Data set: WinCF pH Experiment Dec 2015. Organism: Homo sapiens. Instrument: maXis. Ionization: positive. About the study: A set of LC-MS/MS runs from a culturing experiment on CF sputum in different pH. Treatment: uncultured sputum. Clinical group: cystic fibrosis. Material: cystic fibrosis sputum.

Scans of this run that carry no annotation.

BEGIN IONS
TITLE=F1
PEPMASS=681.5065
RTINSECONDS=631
111.0940 10
133.1050 11
163.1486 13
164.0029 10
177.1531 11
198.0782 8
223.0892 9
223.2347 9
258.2760 20
286.3095 11
295.1287 9
298.2308 10
301.1008 11
309.2895 11
325.2078 10
326.2090 10
337.2364 10
337.2802 10
341.1978 8
341.2676 11
343.2284 8
344.2229 9
360.2723 8
361.2616 8
398.2858 9
438.5175 9
455.4542 9
538.5471 10
625.5863 8
643.2924 20
678.5714 17
679.5117 14
679.5426 9
679.5867 9
679.7343 9
681.5069 100
END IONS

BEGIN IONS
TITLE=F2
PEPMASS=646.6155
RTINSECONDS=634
95.0853 9
123.1153 8
166.0972 20
167.1150 8
171.0581 8
176.1206 11
199.0985 9
250.2541 14
252.2716 24
255.1075 10
259.2774 9
262.2530 36
262.2950 8
263.2518 28
264.2680 100
264.3305 13
265.2701 28
266.2716 9
271.2234 9
277.2178 8
279.2139 8
280.2576 16
282.2783 19
283.2795 16
337.1243 8
337.2751 11
349.2285 8
359.2668 9
439.5228 9
598.5742 8
612.6047 8
628.6016 11
629.5972 8
643.5931 12
644.4987 14
644.5862 19
END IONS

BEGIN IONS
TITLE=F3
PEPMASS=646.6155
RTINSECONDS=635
107.0853 10
163.0981 10
166.1009 8
171.2139 11
183.1001 8
189.1668 7
199.1348 9
235.1304 8
250.2435 10
252.2695 21
253.1044 8
254.2475 10
262.2516 61
263.2514 25
264.2682 100
265.2697 32
280.2598 14
282.2767 29
283.2787 13
291.2556 10
301.2980 7
306.2143 8
331.2296 8
336.3377 9
339.2931 11
341.3013 9
346.2846 7
377.2556 7
438.4982 7
586.5010 7
589.4558 8
610.5992 8
628.6086 10
629.5864 10
643.4874 12
644.5945 13
END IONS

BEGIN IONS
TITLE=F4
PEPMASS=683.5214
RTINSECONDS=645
86.1028 7
111.1151 9
121.0963 8
138.0605 7
138.0979 7
151.1520 9
175.1428 7
177.1717 10
192.1832 8
263.2288 7
280.2638 7
281.2531 6
286.3097 7
296.2842 7
299.2755 7
310.2413 7
328.1934 7
337.2803 10
339.2950 7
341.2000 7
341.3031 6
345.2390 18
346.2401 9
350.3690 6
361.2807 7
372.3827 8
379.3003 7
430.3636 8
440.1469 7
546.4695 7
573.5118 6
680.4940 8
681.3242 6
681.5045 27
681.6511 7
683.5236 100
END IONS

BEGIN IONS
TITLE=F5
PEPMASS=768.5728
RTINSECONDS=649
104.1030 8
124.9956 6
125.1356 5
162.1358 7
163.1474 6
164.0120 8
184.0748 100
184.1018 7
185.0772 6
195.0031 8
196.0288 6
203.1761 10
271.2574 6
315.2674 8
331.2823 7
339.2939 5
341.3084 7
399.2338 7
526.3455 6
587.4871 5
601.5384 6
626.5178 9
627.5403 18
628.5383 12
628.5881 6
630.5783 6
644.5724 5
645.5570 6
707.5101 6
708.5473 8
709.4996 6
729.4896 7
764.8557 7
766.5356 9
766.5795 6
768.5647 10
END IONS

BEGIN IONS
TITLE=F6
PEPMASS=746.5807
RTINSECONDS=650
125.1333 11
132.0987 11
149.1288 11
164.0082 27
184.0740 100
185.0780 9
207.2223 10
249.1773 13
249.2683 10
264.1440 10
282.2826 9
300.2928 10
319.2575 11
338.2726 17
341.3030 11
361.2692 9
363.2883 10
386.2294 10
387.2994 11
390.2699 11
499.9673 13
548.5475 11
555.6566 9
566.5730 17
567.5643 11
575.5167 18
584.5636 21
604.5422 28
605.5530 74
606.5479 43
606.6434 11
606.6924 18
607.5660 15
703.4623 15
704.4702 15
705.4835 15
END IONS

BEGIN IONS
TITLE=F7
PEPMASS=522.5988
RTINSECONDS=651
109.0986 6
135.1200 10
181.1932 7
221.2327 5
225.2155 6
236.2391 11
237.2331 6
238.2566 8
238.2968 10
250.2136 8
250.2542 48
250.8272 5
251.2561 28
252.2586 7
253.0313 4
256.2606 5
264.2686 12
268.2627 7
269.2600 7
270.3245 6
271.3255 3
282.2856 5
480.5348 6
489.4920 5
506.5310 5
511.9545 4
519.7065 5
522.5980 100
END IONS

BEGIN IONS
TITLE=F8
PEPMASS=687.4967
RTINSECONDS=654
52.0738 2
98.9896 4
133.1031 7
145.1019 3
157.1047 2
184.0753 3
203.1751 3
213.8380 2
235.1154 4
267.2082 4
270.2257 2
293.2815 5
315.2693 3
327.2307 10
328.2303 2
347.2734 3
359.2516 2
361.2679 4
362.2782 4
363.7077 4
363.8479 2
383.2545 16
384.2544 5
385.2479 7
386.2536 3
387.2874 3
439.3769 3
440.4442 2
487.1099 3
489.3940 2
570.9550 2
673.4617 2
679.4955 3
687.5008 100
END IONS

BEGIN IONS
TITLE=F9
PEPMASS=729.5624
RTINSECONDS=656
83.0971 6
95.0866 11
107.0876 8
122.1046 6
133.0867 7
135.1132 10
139.1089 9
147.1206 6
159.1139 13
175.1507 9
184.0725 100
185.0731 7
192.1860 6
222.2291 6
265.2517 8
279.1534 6
279.2647 9
307.2959 13
335.2571 6
337.2715 53
338.2764 15
339.2903 29
340.2893 8
361.2721 10
362.2737 24
363.2801 12
365.2558 11
390.2751 7
392.2959 11
586.5195 7
587.5336 13
588.5405 13
589.5449 8
590.5676 6
674.1720 6
726.5822 7
END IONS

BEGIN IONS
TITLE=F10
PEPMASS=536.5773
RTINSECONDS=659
95.0889 1
132.1024 2
191.1758 1
252.2650 2
254.2830 7
255.2870 3
256.2617 3
258.2693 1
262.2512 2
264.2682 1
268.2971 1
277.1309 1
282.3167 5
282.3537 1
284.2910 5
286.3095 2
291.2992 1
324.3310 2
340.3510 1
405.8673 1
425.2403 1
470.0056 1
481.5219 1
485.7800 1
492.5501 24
493.1112 1
493.5545 6
494.5565 2
494.6707 1
494.9582 1
500.2039 1
520.5470 2
521.5507 1
534.5502 2
534.9409 1
536.5782 100
END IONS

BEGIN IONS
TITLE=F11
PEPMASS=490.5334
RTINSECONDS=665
91.0542 13
116.0550 12
151.1444 9
167.1077 13
183.0995 13
185.1117 10
207.1069 13
222.1843 8
238.2553 12
240.0845 10
270.3096 13
293.1781 11
296.3351 10
361.1894 10
377.2119 8
379.2803 7
380.2411 8
383.7534 9
389.4286 11
391.2195 9
400.3271 7
401.3380 9
419.2921 8
444.3392 7
445.1483 8
446.3415 12
446.3738 10
447.3151 11
460.8874 9
487.3536 9
488.3664 10
488.4226 10
488.4564 14
488.5304 8
490.5337 100
END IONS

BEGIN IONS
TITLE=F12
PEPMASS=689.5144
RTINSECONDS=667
124.0898 17
124.1253 24
149.1112 15
149.1331 13
180.1266 16
184.0757 13
185.0772 16
209.0799 12
257.2264 25
266.1109 13
270.9582 11
279.2337 17
319.1141 14
328.3022 15
337.2766 13
339.2957 13
347.2066 15
349.2766 22
351.2112 12
355.2532 13
359.2553 12
363.2869 11
369.1758 18
484.3015 12
485.5009 12
488.5104 11
522.6095 15
550.5331 12
551.5030 14
570.5273 14
571.5059 13
686.2484 13
687.5045 16
687.5568 19
687.6132 37
689.5134 100
END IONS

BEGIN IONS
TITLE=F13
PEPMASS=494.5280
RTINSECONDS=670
133.0658 21
164.1427 16
166.0276 14
177.1078 18
211.1422 14
216.9178 16
217.0788 19
239.2350 16
240.2323 18
242.2887 15
243.2829 16
244.2575 20
250.0955 14
252.2220 16
254.2819 28
256.2523 17
259.2730 14
264.2226 18
269.0690 15
270.3209 14
282.3188 18
283.3166 16
296.3384 21
301.2176 15
311.2149 17
325.3120 16
381.1447 14
416.4312 16
417.3404 15
423.3970 14
437.2149 14
449.3311 15
479.3164 16
491.5408 42
492.5524 34
494.5294 100
END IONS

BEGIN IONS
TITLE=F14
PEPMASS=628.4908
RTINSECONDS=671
125.1304 8
166.0999 5
179.1008 7
197.0811 6
230.1187 7
254.2570 5
257.2708 6
265.1485 6
266.2762 6
267.1592 6
281.0668 5
305.0709 7
311.3036 6
321.1662 7
340.2885 5
344.2309 5
345.2386 7
353.1359 5
375.3314 6
426.3322 6
455.3405 6
464.5235 8
465.2821 6
511.5525 5
521.5735 7
537.5844 6
558.1121 5
560.5018 100
560.5590 13
561.4498 8
561.5040 30
562.4425 7
562.5004 13
562.5373 8
607.6446 5
625.2594 5
END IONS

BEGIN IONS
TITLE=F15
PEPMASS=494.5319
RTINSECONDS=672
176.9894 12
187.0358 12
191.1790 10
211.0880 9
212.0798 9
223.0926 11
228.2258 14
232.1405 11
238.2499 9
240.2701 12
253.1488 17
255.1898 12
256.2572 11
265.1388 13
266.2826 9
268.2986 14
270.2875 20
278.2113 10
284.3012 9
286.3053 11
291.2387 14
296.3326 9
308.3364 10
338.3367 10
345.2681 9
362.1621 11
363.1388 12
419.2202 10
422.3969 11
437.5157 9
438.3201 9
453.3448 8
476.1245 11
491.5427 18
492.5411 15
494.5314 100
END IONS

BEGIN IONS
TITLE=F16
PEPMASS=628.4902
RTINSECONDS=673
119.0838 8
136.0826 5
168.1069 7
189.1478 6
222.0844 5
231.0939 9
243.1197 7
258.2828 5
265.2588 7
280.9438 6
282.3216 6
284.2957 5
315.1917 5
318.2278 5
345.1650 6
354.3401 6
366.3682 5
427.6800 5
444.3200 6
537.5618 5
550.7498 5
552.7109 5
560.5027 100
561.0704 6
561.4367 6
561.5013 48
561.5791 5
562.4572 7
562.5035 8
563.3848 5
564.5650 5
623.7845 7
625.4738 7
625.5173 6
626.4734 5
626.5894 7
END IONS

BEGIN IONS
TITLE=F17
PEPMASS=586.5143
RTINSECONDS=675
124.0848 15
138.8999 13
165.1271 15
196.1743 14
234.1337 14
242.0286 16
262.1230 13
262.2518 17
263.1926 14
264.2651 29
265.2716 29
266.2799 31
277.1700 25
286.2450 16
292.2188 15
304.2473 15
306.2841 16
315.2607 17
317.1695 20
322.1453 17
324.1035 14
325.3143 29
328.2286 15
359.2799 14
399.3330 21
434.3347 19
496.5062 13
520.5186 17
529.4595 14
539.4689 14
544.5458 20
564.0286 13
583.4695 16
583.5215 29
584.3630 15
586.5170 100
END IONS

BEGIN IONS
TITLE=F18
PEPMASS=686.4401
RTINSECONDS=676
118.0853 17
120.9866 13
124.0870 15
132.1044 17
136.1214 16
147.0495 15
147.0881 15
148.0565 13
148.9783 13
149.0644 13
151.0832 13
153.1032 14
184.0776 17
196.1103 17
225.2555 14
261.2580 16
299.1681 14
320.2215 13
353.2502 13
409.1811 16
469.3842 19
483.1842 13
522.5778 15
549.3530 25
560.4984 90
561.4951 14
562.4892 23
563.7501 13
609.3927 14
627.5853 19
641.4305 14
642.4328 13
676.5053 15
683.5762 14
684.5098 13
686.4373 100
END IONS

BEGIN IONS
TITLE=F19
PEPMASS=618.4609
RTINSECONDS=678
149.1303 11
168.1374 10
185.1336 9
217.1612 12
224.2309 14
247.1340 19
247.2121 15
269.1412 21
286.3062 11
291.2280 14
294.3131 15
323.1459 12
336.3281 9
399.3419 11
498.4716 10
520.5788 15
549.6013 13
557.1910 10
558.4578 12
559.4945 17
559.9724 14
560.5017 100
560.5603 10
561.4999 24
562.4589 10
571.3049 11
571.5234 10
573.4022 10
595.4256 11
598.5973 12
615.3760 10
615.4856 13
616.1801 10
616.5404 10
616.7379 15
618.4683 19
END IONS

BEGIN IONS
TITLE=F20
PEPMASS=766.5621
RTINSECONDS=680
97.1038 6
101.0689 6
101.1129 6
102.0679 23
102.1294 22
103.1337 13
108.0818 10
134.9993 7
137.1418 7
164.0065 29
184.0728 100
185.0761 7
185.9891 8
194.9961 8
219.1167 6
226.9470 11
239.2079 8
284.1275 9
341.3120 6
404.4071 7
480.3339 8
560.4927 11
603.5511 7
607.4163 7
608.3821 6
625.5255 8
627.5339 8
628.5306 7
630.5537 6
639.4961 17
640.4958 18
644.4819 7
663.4614 11
726.5220 7
764.5184 7
766.5541 7
END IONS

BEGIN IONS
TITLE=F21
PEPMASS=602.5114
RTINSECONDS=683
107.0850 9
121.1027 7
123.1148 6
147.1172 8
166.0961 21
167.1438 13
172.0520 10
175.1505 10
181.0824 7
208.1346 6
210.8882 8
247.2474 9
275.1981 9
282.3072 9
286.2992 7
307.1778 8
312.2926 8
350.1453 13
379.1140 7
408.3578 7
410.4252 7
417.3245 8
447.4078 10
482.5253 8
485.4467 8
500.4748 9
520.5057 8
542.4932 16
543.4694 13
553.4709 7
558.5709 8
559.5629 7
560.5037 7
562.4960 8
600.5925 13
602.5120 100
END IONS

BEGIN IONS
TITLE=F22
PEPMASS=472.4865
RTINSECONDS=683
116.0739 14
120.9605 14
134.1021 10
135.0060 11
210.1527 10
227.0854 11
230.0668 11
252.2285 5
258.2787 13
264.2648 11
273.1047 10
276.2577 10
286.3127 7
301.2144 9
329.1697 10
330.2851 7
331.1527 7
340.3206 11
358.3315 13
392.3056 11
417.1702 7
426.1833 7
427.2263 6
427.3541 10
428.3159 13
469.2970 10
469.5460 18
470.2251 5
470.3156 12
470.4579 9
472.4846 100
END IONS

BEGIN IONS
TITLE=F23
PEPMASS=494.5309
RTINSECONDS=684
97.0784 4
109.1044 4
120.9849 4
172.1437 5
175.0062 5
200.9482 5
228.2618 4
233.2290 5
242.2510 6
242.2834 5
244.2893 4
247.2437 5
256.2928 5
257.2675 4
258.2761 4
264.1911 5
268.2978 4
270.2789 6
270.3136 8
286.3090 5
312.3320 5
325.1577 5
351.2443 4
361.2697 4
379.1537 4
452.3167 4
476.5192 4
478.4889 4
491.2950 4
491.5259 9
492.2031 5
492.2913 4
492.3266 5
492.4589 4
492.5529 12
494.5320 100
END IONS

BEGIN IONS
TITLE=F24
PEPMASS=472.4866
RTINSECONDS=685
102.0406 8
116.0727 6
135.0086 6
151.0862 5
163.0321 9
189.0984 5
190.1578 5
206.0839 8
207.2098 5
239.2050 5
243.2868 5
266.9772 4
275.2021 7
282.3246 5
287.3099 4
298.3171 6
298.3412 5
313.1652 7
315.1842 7
340.3177 8
357.2306 4
357.3141 6
358.1706 5
381.2313 7
421.3107 6
429.3708 10
469.3042 4
469.5402 12
470.3252 10
470.3546 8
470.5634 5
472.4889 100
END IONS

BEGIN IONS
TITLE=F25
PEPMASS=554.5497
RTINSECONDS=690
107.0912 20
123.1192 15
151.1469 12
190.0614 15
213.0066 12
239.0845 13
240.2601 11
251.0617 13
264.2672 14
268.3131 14
270.2782 100
270.3100 21
271.2783 44
278.2815 20
279.2892 13
283.2642 21
284.3248 13
285.0929 12
286.3059 11
288.2770 14
298.3129 20
306.3004 17
311.2926 57
312.2962 31
336.6595 12
342.3331 13
404.3185 12
424.2812 11
433.2091 12
492.5503 30
493.5524 17
512.2571 12
551.6004 15
551.6319 45
552.6111 41
554.5534 81
END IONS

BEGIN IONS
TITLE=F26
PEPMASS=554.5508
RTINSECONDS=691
105.9813 13
109.1063 14
111.1171 9
133.0614 8
136.0080 12
156.1389 9
186.9094 9
241.2783 13
269.3119 14
270.1334 9
270.2787 86
271.2915 9
272.2580 12
278.2818 21
282.3226 13
283.2770 16
297.2806 10
297.3468 10
298.3111 22
311.2917 61
312.3007 11
314.2139 11
325.1680 13
369.1328 10
393.2002 12
492.5443 26
493.5485 28
511.5386 9
516.5001 10
538.4317 11
539.5117 9
551.4575 9
551.5980 35
552.5224 8
552.5801 20
554.5500 100
END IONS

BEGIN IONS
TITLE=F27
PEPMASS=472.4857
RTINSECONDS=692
116.0745 9
123.0407 5
134.0171 6
149.0915 5
245.2974 6
249.1098 7
280.3004 5
297.2705 4
303.2350 6
311.1208 5
319.2377 5
340.1779 4
340.3232 7
341.3155 7
343.1764 7
363.3315 5
380.1874 7
385.2196 7
398.2899 5
400.1925 4
403.2565 4
417.2275 6
427.2762 6
429.3687 10
468.5393 7
469.2605 4
469.3725 5
469.5458 56
470.1136 6
470.2084 5
470.2774 4
470.3119 4
470.4240 5
470.5516 17
472.4861 100
END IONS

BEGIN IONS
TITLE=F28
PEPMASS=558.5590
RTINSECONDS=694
101.0629 11
124.0342 14
130.1585 12
137.1139 15
149.0235 14
155.0975 10
163.9187 8
164.0742 8
171.0888 8
193.1186 8
193.1545 10
216.9211 9
216.9738 8
235.2063 10
246.2348 10
247.1340 9
258.1321 8
270.2774 12
271.2882 16
280.2672 10
289.2909 9
312.2913 10
314.3022 13
319.2555 12
331.2074 10
362.3584 11
466.5581 8
495.4406 10
514.4783 8
515.3942 9
517.5220 11
555.4283 11
555.5601 13
556.3797 9
556.5545 12
558.5572 100
END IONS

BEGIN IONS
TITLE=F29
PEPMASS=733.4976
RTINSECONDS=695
110.0738 11
125.0700 9
181.1652 8
184.0725 100
185.0806 16
241.1914 7
251.1970 9
263.1896 8
280.2665 7
284.3078 10
317.2334 8
328.2288 9
340.2909 8
358.2545 10
391.2193 8
392.2872 9
401.2741 9
403.2836 8
421.8848 9
423.2497 10
466.5266 20
467.5351 13
470.1428 7
552.5558 9
591.5357 9
606.5332 9
665.5063 83
666.5199 39
667.5252 18
668.5255 8
671.6191 7
730.4600 9
730.5406 10
731.5422 14
731.6006 8
731.6456 9
END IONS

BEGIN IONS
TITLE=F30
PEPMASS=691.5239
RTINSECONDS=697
121.1024 8
125.1276 8
152.1110 11
158.1570 12
184.0732 14
195.0954 9
211.0841 7
244.2292 8
244.2572 9
300.2795 10
327.1992 9
337.2707 20
355.2608 11
359.2557 17
365.2691 10
409.2895 8
411.3995 12
412.3557 9
432.0753 9
441.2890 8
466.5277 8
505.2793 9
549.4831 10
563.5232 12
571.3126 8
575.4812 10
576.4749 8
589.5496 8
620.5432 9
687.5575 7
687.6149 11
688.6288 7
689.4771 13
689.5111 7
689.5732 18
691.5245 100
END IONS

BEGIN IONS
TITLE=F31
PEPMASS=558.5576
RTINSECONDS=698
121.0961 13
151.9642 10
152.0868 12
158.9632 11
177.0867 9
235.0413 8
255.1128 9
282.2750 13
285.2036 15
286.2988 11
300.2283 11
301.0832 13
311.2991 10
315.2539 10
327.1673 10
345.2116 8
395.1692 9
442.3677 8
494.2325 11
509.4219 11
510.4409 13
511.4429 8
513.4365 9
517.5013 9
518.5209 8
538.8878 10
553.6251 11
555.3701 13
555.4882 8
555.5429 8
556.2803 11
556.3928 10
556.4868 13
556.5690 15
558.5587 100
END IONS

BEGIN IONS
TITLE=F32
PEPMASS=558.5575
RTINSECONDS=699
105.0665 9
149.1133 13
167.0951 8
181.0880 9
207.1265 10
217.0763 9
227.0947 8
231.0934 10
270.2957 13
271.2815 9
274.1145 9
284.1944 8
287.3196 12
292.9471 7
299.3236 12
323.2102 8
343.1579 10
357.2640 8
367.2181 7
464.4327 11
466.5411 9
470.3377 9
499.4352 10
511.3853 8
511.5291 13
513.4597 8
515.2316 10
516.5018 7
555.4188 8
555.4562 18
555.5469 28
555.5919 12
556.4077 9
556.5437 8
556.5753 15
558.5551 100
END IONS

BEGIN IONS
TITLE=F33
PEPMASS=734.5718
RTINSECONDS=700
120.9716 7
124.9991 7
138.0395 6
164.0054 6
183.2074 6
184.0717 100
185.0738 17
197.0780 6
201.0663 6
272.2745 5
282.2674 6
288.2132 6
307.2861 5
321.2583 5
327.2397 12
369.3545 5
392.2863 5
405.2069 5
462.3445 6
466.5338 16
467.5323 15
496.5384 5
538.5731 5
590.5519 5
592.6301 5
597.4814 8
612.5685 5
665.1593 5
665.5186 30
665.6339 5
666.5167 17
667.5010 5
688.6130 5
697.4623 5
731.8966 6
732.5451 6
END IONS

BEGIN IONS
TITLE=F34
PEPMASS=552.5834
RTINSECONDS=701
97.1020 10
164.0057 13
226.2570 10
228.2379 15
250.2495 13
251.2531 20
252.2724 11
254.2838 13
256.2595 19
264.2685 100
265.2722 42
268.2586 17
270.2745 10
271.2768 10
282.2775 25
282.3072 29
283.2769 18
283.3149 13
288.9904 10
296.3228 11
308.3050 13
311.2943 18
312.2935 17
315.2161 11
347.1508 11
350.4178 12
365.1911 11
416.2826 15
438.4601 11
492.5516 26
493.5497 10
494.5457 13
510.5610 14
516.5052 11
550.5950 43
550.6329 40
END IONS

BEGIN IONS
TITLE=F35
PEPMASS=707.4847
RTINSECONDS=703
139.0739 10
168.0733 12
173.0264 10
184.0725 51
184.1102 13
184.8716 14
185.0714 10
217.1293 9
223.2025 8
227.1819 9
232.0618 7
269.2133 10
286.3033 8
291.2232 8
295.2317 8
297.2812 10
312.2899 9
405.3059 11
466.5352 10
467.5383 23
505.1878 11
563.4975 11
563.5383 12
564.5267 7
565.5521 7
606.5425 8
617.5932 8
622.4689 8
639.4957 100
640.4979 18
641.5069 8
644.5533 9
704.5793 8
704.6569 9
704.8010 8
705.4922 8
END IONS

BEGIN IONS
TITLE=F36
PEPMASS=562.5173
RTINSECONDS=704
124.0897 4
125.0148 8
151.1472 5
158.9612 5
166.0947 5
202.0994 5
233.0681 5
238.2037 6
242.2677 4
247.2405 4
257.2675 4
264.2740 7
269.2687 4
280.2639 4
282.3086 6
284.2914 10
284.3389 4
285.2883 6
292.8352 4
321.0271 4
344.3709 6
385.2668 6
416.3067 6
436.4351 4
444.4745 6
462.2339 4
467.5386 5
518.5540 4
523.5687 4
523.6227 8
524.5466 4
525.6034 6
531.9756 10
560.4935 5
560.5557 7
562.5157 100
END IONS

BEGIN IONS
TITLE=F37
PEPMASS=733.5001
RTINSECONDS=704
100.1101 8
124.9992 7
150.1347 5
151.1448 9
165.1251 5
184.0726 100
185.0768 7
201.1116 7
248.2418 5
292.1926 7
316.2615 9
328.2334 5
333.2694 6
337.2715 5
338.2305 6
338.2817 10
339.2858 13
343.2135 7
358.2517 10
361.2621 5
392.3091 12
432.2893 7
466.5394 16
467.5348 8
471.5030 6
550.7350 9
575.3085 7
577.5947 7
588.5389 6
665.5090 78
665.6603 6
666.5157 36
667.5170 10
730.6744 5
731.6111 7
731.6690 6
END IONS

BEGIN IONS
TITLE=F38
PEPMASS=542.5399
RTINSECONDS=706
91.0543 4
94.0778 4
95.0890 5
98.1013 5
107.9672 4
109.1029 6
111.1158 4
112.1256 4
123.1170 16
125.1346 5
137.0695 4
179.1791 4
184.2284 4
207.0148 4
239.2335 4
240.2630 7
254.2817 10
255.2875 5
256.2611 53
257.2659 11
258.2646 6
266.2812 48
267.2859 19
283.2554 7
284.2930 100
285.2965 20
286.3033 10
302.3034 19
303.3053 16
304.3045 4
504.5067 9
522.5232 66
523.5249 52
523.6126 5
524.5275 12
539.5947 13
END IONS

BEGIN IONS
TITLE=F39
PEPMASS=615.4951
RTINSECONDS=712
111.0897 10
124.0825 10
125.0767 13
133.0819 17
156.1437 11
167.1797 11
206.1147 12
217.0994 10
235.2394 9
250.2496 11
252.2642 9
255.1604 10
257.2464 10
267.1194 11
294.1762 13
305.2053 9
307.2195 12
321.3469 10
338.2662 9
351.2061 11
425.1660 12
427.2429 14
466.5164 9
481.5474 11
493.5522 11
497.4594 10
547.3146 9
557.4483 10
557.5001 10
559.5247 10
569.5284 11
574.5129 9
612.5035 12
613.3599 10
613.5446 14
615.4961 100
END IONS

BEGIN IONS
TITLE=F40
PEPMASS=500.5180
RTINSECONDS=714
100.0802 11
105.0686 10
120.9652 16
158.9637 13
163.1412 9
164.0082 13
164.1431 12
174.9930 12
195.0046 11
207.1325 10
213.0100 12
227.2567 8
287.3110 12
291.2012 9
312.3144 9
317.2344 11
321.1482 8
321.2373 8
325.1577 10
329.1812 13
338.1245 9
339.2037 8
339.2937 10
340.2883 9
350.1944 10
373.2236 10
385.2980 13
399.7039 8
439.2845 14
441.3326 11
453.3445 9
457.2397 14
474.4514 12
481.7974 11
498.5056 10
500.5179 100
END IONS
